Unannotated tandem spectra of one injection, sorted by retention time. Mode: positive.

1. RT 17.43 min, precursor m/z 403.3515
mz_values <- c(283.3209, 284.2402, 291.2714, 315.0828, 318.0684, 319.0339, 321.1139, 329.2253, 340.3095, 343.1691, 345.2342, 357.3557, 358.3121, 361.1801, 373.2090, 375.4440, 385.3016, 386.2089)
intensity_values <- c(44, 100, 7, 6, 7, 8, 6, 71, 20, 20, 17, 11, 32, 15, 6, 12, 77, 23)

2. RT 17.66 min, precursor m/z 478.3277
mz_values <- c(180.9419, 199.0618, 250.1556, 267.1904, 273.2532, 294.8392, 316.1320, 415.2478, 419.2388, 420.3148, 433.3886, 435.2036, 436.2450, 443.2383, 446.3421, 460.3829, 461.2853, 478.3328)
intensity_values <- c(1, 1, 1, 1, 1, 1, 1, 2, 35, 23, 8, 2, 1, 2, 2, 10, 6, 100)

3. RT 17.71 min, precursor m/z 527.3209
mz_values <- c(135.0392, 191.0775, 342.2812, 386.2816, 398.0932, 453.5306, 454.1791, 464.5522, 466.2922, 469.3921, 482.4233, 496.3557, 509.3380, 510.3096, 518.4707)
intensity_values <- c(2, 43, 2, 15, 44, 4, 33, 3, 3, 8, 3, 6, 24, 100, 2)

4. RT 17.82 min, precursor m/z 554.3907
mz_values <- c(413.2423, 496.4040, 509.4658, 536.3139, 537.4088)
intensity_values <- c(100, 44, 7, 12, 6)

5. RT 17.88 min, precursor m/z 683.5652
mz_values <- c(172.0689, 198.0873, 210.0153, 228.0711, 230.1419, 256.1254, 263.1935, 269.1249, 276.1581, 279.2439, 280.2026, 294.1818, 296.2569, 354.2802, 386.3166, 607.4296, 625.5010, 665.3014)
intensity_values <- c(30, 34, 13, 21, 18, 37, 11, 18, 17, 11, 75, 100, 27, 43, 23, 66, 78, 10)

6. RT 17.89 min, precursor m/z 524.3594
mz_values <- c(104.1068, 184.0730, 185.0766, 186.0773, 506.3498)
intensity_values <- c(4, 100, 34, 24, 2)

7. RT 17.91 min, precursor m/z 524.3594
mz_values <- c(183.9869, 185.0199, 186.0135, 478.3419, 496.3615, 504.3602, 506.3282, 507.3821)
intensity_values <- c(70, 28, 18, 4, 3, 4, 100, 2)

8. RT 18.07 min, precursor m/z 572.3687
mz_values <- c(183.9849, 511.3724, 554.3193, 555.1403)
intensity_values <- c(92, 3, 100, 11)

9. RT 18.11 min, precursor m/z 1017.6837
mz_values <- c(104.1069, 184.0730, 478.3277, 496.3386, 522.3521)
intensity_values <- c(18, 100, 3, 20, 4)

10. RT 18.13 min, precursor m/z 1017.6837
mz_values <- c(478.3521, 479.0249, 496.3117, 497.4113, 504.4034, 510.3491, 522.2982, 536.3542, 624.8445, 625.5103, 642.1008, 677.2311, 679.4963, 871.3890, 958.5465, 980.3381, 983.8502, 999.6046)
intensity_values <- c(20, 3, 91, 4, 7, 6, 100, 7, 3, 54, 3, 3, 9, 3, 3, 4, 3, 5)

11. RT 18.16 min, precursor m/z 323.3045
mz_values <- c(123.0971, 137.1058, 149.0750, 183.0914, 187.0551, 193.1797, 199.2270, 210.9689, 251.1297, 265.2189, 269.2279, 273.2026, 277.0972, 278.1736, 281.1072, 287.3019, 291.1305, 305.2231)
intensity_values <- c(6, 7, 6, 6, 10, 6, 8, 23, 16, 12, 29, 9, 12, 87, 6, 50, 17, 100)

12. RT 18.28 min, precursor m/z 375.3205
mz_values <- c(107.0278, 109.0898, 124.9965, 135.0399, 142.0148, 153.0504, 155.0093, 170.0851, 171.0847, 172.0498, 173.1000, 188.0494, 216.0801, 217.0984, 233.1446, 261.1069, 329.9709, 357.1528)
intensity_values <- c(8, 5, 12, 15, 27, 9, 36, 7, 11, 87, 12, 100, 36, 31, 6, 6, 5, 10)

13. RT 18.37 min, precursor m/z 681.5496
mz_values <- c(210.0715, 285.2427, 292.2260, 294.3084, 296.2516, 308.3123, 310.2628, 328.2903, 352.2189, 354.3021, 369.1317, 496.5471, 540.4528, 583.4936, 605.2618, 623.4560, 663.3583, 664.4073)
intensity_values <- c(10, 6, 21, 7, 3, 3, 6, 4, 8, 4, 4, 3, 3, 4, 11, 100, 10, 5)

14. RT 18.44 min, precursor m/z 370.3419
mz_values <- c(95.0840, 106.0862, 116.9678, 161.0298, 192.8976, 195.0357, 252.9491, 268.9485, 310.9963, 328.0810, 329.0066)
intensity_values <- c(2, 6, 21, 2, 3, 100, 2, 7, 4, 15, 4)

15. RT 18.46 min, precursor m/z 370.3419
mz_values <- c(106.1232, 107.0254, 208.1088, 209.1587, 222.1282, 227.1356, 278.3105, 280.9952, 307.3418, 310.0246, 314.2793, 325.2385, 328.1967, 329.0691, 334.2902, 335.2234, 352.2309, 353.2424)
intensity_values <- c(9, 7, 3, 3, 4, 14, 10, 6, 14, 14, 4, 48, 15, 6, 12, 8, 100, 37)

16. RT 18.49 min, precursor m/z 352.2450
mz_values <- c(124.0039, 150.1717, 162.1254, 165.0891, 194.0505, 209.0710, 238.2636, 245.1734, 251.1962, 280.2266, 297.1861, 310.2513, 317.2785, 320.2460, 322.2955, 334.3582, 335.3034, 336.0356)
intensity_values <- c(7, 5, 7, 9, 17, 9, 12, 5, 8, 7, 7, 18, 4, 5, 4, 64, 100, 13)

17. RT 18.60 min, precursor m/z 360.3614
mz_values <- c(119.0508, 120.1385, 240.2549, 342.2988, 343.2353, 360.3580)
intensity_values <- c(33, 1, 48, 2, 4, 100)

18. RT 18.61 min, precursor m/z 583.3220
mz_values <- c(155.0101, 167.9792, 184.0705, 341.3038, 437.2029, 498.2556, 523.1129, 525.2805)
intensity_values <- c(12, 14, 2, 4, 61, 100, 3, 4)

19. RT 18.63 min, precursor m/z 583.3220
mz_values <- c(341.2580, 498.2591, 565.3183)
intensity_values <- c(35, 29, 100)

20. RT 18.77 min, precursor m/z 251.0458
mz_values <- c(110.9756, 117.0621, 121.0922, 124.1191, 137.1028, 159.1743, 167.0529, 175.0618, 178.9886, 193.1555, 197.0858, 205.1391, 206.1089, 209.1782, 215.1972, 224.2776, 233.1039, 233.9803)
intensity_values <- c(4, 4, 5, 3, 4, 4, 8, 12, 11, 5, 9, 4, 11, 4, 15, 4, 100, 6)

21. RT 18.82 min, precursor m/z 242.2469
mz_values <- c(157.1235, 159.0758, 172.1207, 187.1409, 200.0925, 207.1252, 212.2578, 223.2415, 224.2646, 225.0906, 239.0739)
intensity_values <- c(23, 46, 56, 15, 41, 25, 20, 33, 100, 75, 23)

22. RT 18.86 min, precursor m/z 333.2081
mz_values <- c(128.0979, 170.0760, 191.1440, 204.1224, 205.9899, 250.1248, 291.2087, 315.2229, 316.2114)
intensity_values <- c(3, 5, 4, 4, 36, 52, 4, 15, 100)

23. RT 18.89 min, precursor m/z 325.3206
mz_values <- c(109.0125, 152.0090, 185.0998, 217.1886, 235.2469, 253.1972, 265.1010, 267.2340, 269.2825, 272.1845, 283.1086, 289.2292, 290.2446, 293.3318, 297.2287, 298.3205, 307.2183, 308.2360)
intensity_values <- c(12, 7, 10, 8, 7, 68, 11, 29, 14, 8, 12, 18, 8, 8, 8, 8, 100, 50)

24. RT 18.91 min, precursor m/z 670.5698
mz_values <- c(420.0534, 430.2094, 437.3660, 448.4967, 465.3341, 498.3175, 524.3732, 533.4404, 536.3973, 568.2879, 568.8967, 583.2710, 609.4296, 611.3942, 625.8149, 626.4703, 652.5062, 653.5005)
intensity_values <- c(19, 14, 18, 13, 18, 22, 20, 16, 13, 14, 13, 24, 15, 54, 27, 13, 100, 40)

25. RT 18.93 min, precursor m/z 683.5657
mz_values <- c(172.0558, 198.0702, 210.0774, 228.0963, 256.1351, 269.1353, 276.1816, 277.1451, 280.1931, 286.1383, 292.1838, 294.1957, 296.1884, 354.3106, 386.3383, 607.4969, 624.5136, 625.4836)
intensity_values <- c(21, 31, 24, 20, 21, 14, 14, 12, 56, 23, 17, 89, 24, 35, 19, 30, 16, 100)

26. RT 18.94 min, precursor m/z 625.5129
mz_values <- c(102.0797, 171.1494, 174.1069, 184.0729, 184.9455, 185.0765, 283.0184, 288.7457, 354.7639, 363.3413, 375.2348, 419.6678, 445.2647, 467.3835, 507.4166, 589.4888, 607.5045, 625.5188)
intensity_values <- c(4, 5, 4, 100, 5, 17, 6, 4, 5, 4, 6, 4, 5, 16, 18, 10, 30, 19)

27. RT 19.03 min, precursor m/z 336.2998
mz_values <- c(163.0239, 170.9520, 193.1010, 207.0071, 208.1678, 209.0657, 210.2238, 249.1119, 252.1790, 276.1064, 277.2045, 290.3147, 293.0964, 295.1294, 300.3065, 318.0144, 319.3401, 320.0695)
intensity_values <- c(8, 8, 8, 6, 21, 18, 8, 8, 7, 10, 10, 23, 81, 19, 18, 37, 100, 7)

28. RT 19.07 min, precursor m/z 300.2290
mz_values <- c(132.0448, 136.8719, 140.1777, 159.2043, 169.2173, 170.1310, 196.1548, 197.1061, 200.0884, 216.1119, 222.1798, 236.1433, 254.2503, 255.0333, 258.3185, 282.2869, 283.1172, 291.8430)
intensity_values <- c(5, 4, 4, 3, 8, 3, 4, 7, 8, 4, 5, 6, 15, 12, 8, 100, 54, 8)

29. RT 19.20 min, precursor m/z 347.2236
mz_values <- c(144.1390, 170.0470, 206.0292, 208.1612, 264.1173, 330.1938)
intensity_values <- c(2, 12, 34, 2, 52, 100)

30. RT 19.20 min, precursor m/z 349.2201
mz_values <- c(142.1712, 144.1349, 170.0882, 206.0629, 207.1544, 208.0532, 265.1125, 266.1259, 331.2210, 332.1965)
intensity_values <- c(2, 2, 11, 6, 5, 33, 11, 45, 25, 100)

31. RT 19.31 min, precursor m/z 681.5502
mz_values <- c(170.1420, 256.1521, 285.1715, 292.1509, 310.2881, 344.2415, 383.2352, 431.1266, 452.8371, 463.2482, 497.3987, 540.4638, 561.5803, 596.1666, 622.2866, 623.4586, 663.3849, 664.3900)
intensity_values <- c(3, 4, 3, 32, 7, 4, 4, 7, 6, 5, 3, 7, 4, 4, 4, 100, 10, 7)

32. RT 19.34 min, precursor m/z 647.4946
mz_values <- c(165.1125, 184.0730, 185.0767, 194.1146, 206.1146, 220.1303, 233.1380, 250.1409, 280.1514, 286.9888, 318.2400, 320.2559, 333.2249, 350.2292, 352.2443, 465.2321, 467.2414, 647.4957)
intensity_values <- c(4, 52, 9, 15, 58, 35, 3, 50, 100, 3, 18, 13, 3, 23, 4, 3, 6, 54)

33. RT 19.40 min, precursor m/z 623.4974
mz_values <- c(128.9534, 176.9921, 184.0730, 185.0766, 203.0522, 265.0080, 273.1797, 283.0185, 341.3042, 357.0552, 381.2962, 443.2527, 461.2629, 605.3052)
intensity_values <- c(7, 9, 35, 7, 16, 41, 3, 100, 55, 8, 9, 99, 25, 14)

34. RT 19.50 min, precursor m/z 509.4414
mz_values <- c(223.0334, 230.0784, 321.0937, 368.3460, 389.2737, 397.1563, 411.3121, 421.3059, 422.2805, 433.4744, 451.1426, 453.0951, 464.2214, 473.4902, 477.2543, 491.3816, 492.2611)
intensity_values <- c(4, 13, 2, 11, 3, 4, 3, 5, 16, 3, 3, 100, 6, 2, 5, 19, 3)

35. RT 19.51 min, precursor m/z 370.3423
mz_values <- c(96.9016, 106.0861, 116.9678, 120.1020, 121.9757, 169.1693, 181.0952, 193.1411, 194.9421, 195.0356, 254.1284, 316.1790, 327.0787, 328.0803, 343.2608)
intensity_values <- c(3, 12, 57, 4, 4, 3, 4, 4, 4, 100, 4, 3, 4, 22, 4)

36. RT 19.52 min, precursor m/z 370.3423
mz_values <- c(139.0364, 180.0564, 227.1861, 228.0978, 281.2161, 307.2524, 310.2834, 313.3084, 314.2101, 325.2545, 326.0911, 327.2794, 328.1840, 329.1601, 334.3085, 350.1966, 352.2516, 353.2372)
intensity_values <- c(7, 7, 14, 10, 9, 15, 35, 10, 23, 48, 8, 10, 27, 42, 16, 7, 100, 32)

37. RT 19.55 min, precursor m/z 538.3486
mz_values <- c(125.0032, 184.0380, 281.1331, 282.0855, 283.0156, 340.0873, 397.2687, 462.3036, 475.3088, 477.1166, 478.4725, 480.2770, 493.4622, 505.1680, 520.3793, 521.1375, 521.8726)
intensity_values <- c(3, 100, 5, 3, 6, 3, 18, 2, 5, 3, 4, 24, 5, 16, 16, 54, 2)

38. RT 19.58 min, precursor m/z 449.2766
mz_values <- c(231.2193, 242.9274, 278.8134, 313.3243, 364.6734, 366.2886, 386.2209, 389.2264, 391.2440, 393.1840, 404.3516, 405.2616, 413.4629, 417.4005, 430.4962, 431.3028, 432.4429, 433.4048)
intensity_values <- c(6, 7, 6, 6, 6, 7, 7, 8, 14, 15, 13, 12, 9, 8, 20, 100, 37, 6)

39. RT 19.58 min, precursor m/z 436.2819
mz_values <- c(98.9841, 148.9901, 167.0005, 224.9781, 279.1252, 391.2224, 418.3782)
intensity_values <- c(7, 14, 30, 13, 13, 4, 100)

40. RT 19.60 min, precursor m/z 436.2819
mz_values <- c(322.9503, 323.9629, 324.9103, 373.2313, 380.1178, 391.1952, 418.3456, 419.3395)
intensity_values <- c(13, 4, 9, 2, 2, 100, 92, 6)

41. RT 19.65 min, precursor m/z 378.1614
mz_values <- c(105.9712, 123.9818, 125.0151, 149.0133, 150.0208, 151.0290, 172.1118, 178.0412, 179.0620, 206.0730, 207.0567, 233.0837, 234.0871, 291.1378, 334.1801, 360.2274, 361.3105, 378.1616)
intensity_values <- c(10, 18, 29, 26, 8, 6, 100, 6, 23, 27, 7, 14, 16, 37, 26, 19, 7, 64)

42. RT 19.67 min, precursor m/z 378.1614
mz_values <- c(124.9237, 151.0393, 155.0573, 170.1911, 172.1371, 195.0808, 196.1164, 206.1856, 224.2575, 234.0308, 249.1466, 277.2306, 286.2170, 334.1100, 342.1036, 359.2202, 360.2365, 361.2917)
intensity_values <- c(4, 6, 3, 6, 9, 7, 5, 7, 4, 3, 7, 7, 6, 15, 4, 35, 100, 37)

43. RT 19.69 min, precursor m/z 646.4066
mz_values <- c(183.9601, 408.3021, 461.3702, 463.3912, 466.2751, 487.4184, 505.4039, 514.2664, 524.2882, 525.5635, 550.2114, 561.2976, 586.6908, 587.5022, 603.4368, 628.4457, 629.2689)
intensity_values <- c(100, 4, 6, 6, 14, 2, 4, 3, 3, 3, 3, 6, 4, 3, 4, 10, 4)

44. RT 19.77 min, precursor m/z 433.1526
mz_values <- c(159.0282, 171.1637, 215.0907, 222.9995, 244.9645, 271.1708, 279.0838, 320.9915, 322.9678, 335.1779, 377.0634, 398.4662, 415.3584, 416.3326)
intensity_values <- c(2, 3, 10, 8, 12, 6, 30, 34, 2, 40, 100, 2, 3, 10)

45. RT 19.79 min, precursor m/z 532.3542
mz_values <- c(391.4063, 431.1945, 487.3035, 514.3121)
intensity_values <- c(7, 25, 100, 30)

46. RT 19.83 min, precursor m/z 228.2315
mz_values <- c(57.0824, 102.1382, 113.1433, 128.1320, 154.1063, 155.9508, 166.0409, 169.1023, 170.2173, 182.1296, 186.0842, 193.1557, 210.0974, 211.1960)
intensity_values <- c(17, 17, 15, 19, 42, 21, 10, 9, 12, 14, 28, 100, 85, 79)

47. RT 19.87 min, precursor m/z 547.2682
mz_values <- c(220.9415, 428.3080, 433.3423, 449.1413, 457.3498, 459.3360, 461.2803, 462.3899, 487.4203, 489.2859, 490.3232, 491.2161, 502.3529, 503.3329, 520.2518, 528.5229, 529.3643, 530.4604)
intensity_values <- c(20, 8, 6, 5, 5, 5, 6, 4, 6, 8, 6, 100, 8, 4, 9, 18, 51, 22)

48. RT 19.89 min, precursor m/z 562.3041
mz_values <- c(313.2829, 390.4289, 421.2576, 433.1204, 477.2151, 499.4477, 501.3104, 502.2870, 503.6093, 504.3825, 505.4558, 506.2666, 517.3991, 518.3224, 526.4738, 543.3903, 544.4127, 545.3185)
intensity_values <- c(4, 5, 7, 100, 12, 12, 8, 6, 4, 22, 3, 47, 21, 4, 4, 31, 62, 11)

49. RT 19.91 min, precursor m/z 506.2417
mz_values <- c(240.1463, 297.3133, 302.1406, 304.2645, 365.2664, 377.2636, 408.8623, 419.1995, 420.9502, 423.3218, 444.4204, 446.0410, 447.4207, 461.0655, 462.0435, 470.3466, 488.3937, 489.3766)
intensity_values <- c(15, 9, 6, 9, 17, 16, 8, 8, 10, 21, 8, 15, 9, 66, 28, 33, 100, 16)

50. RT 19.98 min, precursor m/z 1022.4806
mz_values <- c(284.1173, 839.6016, 902.4939, 903.6487, 906.5425, 908.3680, 916.2454, 917.4312, 935.4653, 936.4954, 937.5581, 938.3977, 962.9874, 993.2588, 1003.4731, 1004.5636, 1005.4755, 1006.8230)
intensity_values <- c(19, 18, 100, 15, 14, 13, 14, 33, 78, 46, 67, 17, 17, 17, 13, 61, 21, 16)

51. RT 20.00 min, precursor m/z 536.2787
mz_values <- c(149.0446, 167.0551, 184.0729, 221.0839, 223.0628, 281.0506, 299.0611, 322.0320, 323.0327, 344.9757, 359.0277, 377.0901, 378.0941, 379.0961, 415.0350, 433.1534, 434.1566, 435.1587)
intensity_values <- c(22, 5, 16, 6, 4, 32, 37, 4, 5, 9, 6, 7, 25, 33, 18, 5, 43, 100)

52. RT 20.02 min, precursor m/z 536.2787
mz_values <- c(183.9915, 281.0354, 433.2056, 434.1863, 435.1520, 479.3437, 480.1922, 491.2411, 495.0736, 503.0631, 518.2463, 519.0984)
intensity_values <- c(2, 13, 9, 42, 100, 3, 7, 13, 8, 16, 10, 46)

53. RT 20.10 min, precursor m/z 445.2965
mz_values <- c(206.0889, 240.1757, 306.2530, 362.2680, 427.3039, 428.2416, 429.2269)
intensity_values <- c(3, 4, 5, 20, 2, 100, 10)

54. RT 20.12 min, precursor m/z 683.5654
mz_values <- c(172.0357, 193.0887, 194.9391, 210.1066, 276.2533, 277.1752, 280.1932, 294.2004, 296.1933, 316.2421, 354.2389, 369.3198, 386.3303, 596.3423, 598.0303, 607.5294, 625.4844, 665.3973)
intensity_values <- c(22, 8, 44, 14, 12, 8, 11, 75, 21, 22, 17, 7, 8, 9, 9, 15, 100, 7)

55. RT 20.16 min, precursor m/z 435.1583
mz_values <- c(154.0440, 171.0864, 210.9669, 244.9449, 246.9859, 273.2472, 279.1361, 281.1595, 320.8719, 322.0491, 322.8990, 324.9532, 335.1912, 337.1734, 378.0914, 379.0670, 417.3578, 418.3591)
intensity_values <- c(10, 32, 5, 4, 5, 4, 5, 8, 18, 6, 52, 12, 9, 27, 24, 100, 13, 27)

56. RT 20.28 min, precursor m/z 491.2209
mz_values <- c(110.9123, 164.9212, 184.0717, 189.0376, 303.8465, 309.3736, 321.0313, 322.0305, 323.0345, 373.2110, 378.0953, 379.0945, 434.1546, 435.1595, 491.2183)
intensity_values <- c(5, 6, 11, 5, 5, 5, 10, 11, 11, 11, 21, 57, 12, 37, 100)

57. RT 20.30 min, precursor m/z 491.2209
mz_values <- c(269.1305, 370.0290, 373.1796, 377.2045, 378.1095, 379.0432, 403.1939, 409.2045, 431.2173, 434.2074, 435.1383, 435.9460, 447.2522, 455.3832, 472.5247, 473.3771, 474.2581, 475.0474)
intensity_values <- c(5, 2, 3, 7, 15, 41, 3, 4, 5, 25, 100, 3, 6, 4, 4, 38, 3, 3)

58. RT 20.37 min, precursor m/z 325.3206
mz_values <- c(109.0968, 123.0528, 137.1280, 149.1140, 163.1953, 165.0771, 177.1325, 179.2218, 193.2164, 235.2578, 251.2698, 253.2376, 266.2350, 279.3349, 280.2315, 289.2502, 294.2809, 307.2195)
intensity_values <- c(6, 8, 13, 3, 4, 5, 4, 4, 9, 4, 4, 18, 4, 4, 100, 25, 3, 54)

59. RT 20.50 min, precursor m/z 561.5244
mz_values <- c(245.2658, 246.1353, 263.2556, 264.2945, 265.2378, 280.1896, 281.1881, 282.2883, 364.2071, 365.2475, 501.3114, 543.3307, 544.4571)
intensity_values <- c(6, 7, 9, 9, 7, 47, 100, 48, 6, 8, 3, 8, 5)

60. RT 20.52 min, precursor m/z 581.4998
mz_values <- c(184.0937, 219.1075, 302.1495, 313.2592, 314.2686, 409.2742, 440.4947, 441.4693, 454.3633, 455.2960, 507.3960, 521.3893, 523.4424, 525.2407, 536.5077, 563.3527, 564.3746, 570.1714)
intensity_values <- c(17, 15, 26, 17, 11, 10, 26, 15, 9, 15, 11, 20, 12, 10, 13, 100, 24, 27)

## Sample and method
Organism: Mus musculus
MS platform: LTQ Orbitrap Velos
Treatment: wild-type West Nile virus
Strain: C57BL/6J
Time: 4 days
Extract: MPLEx chloroform/methanol, lipid phase
Material: brain cortex
Method: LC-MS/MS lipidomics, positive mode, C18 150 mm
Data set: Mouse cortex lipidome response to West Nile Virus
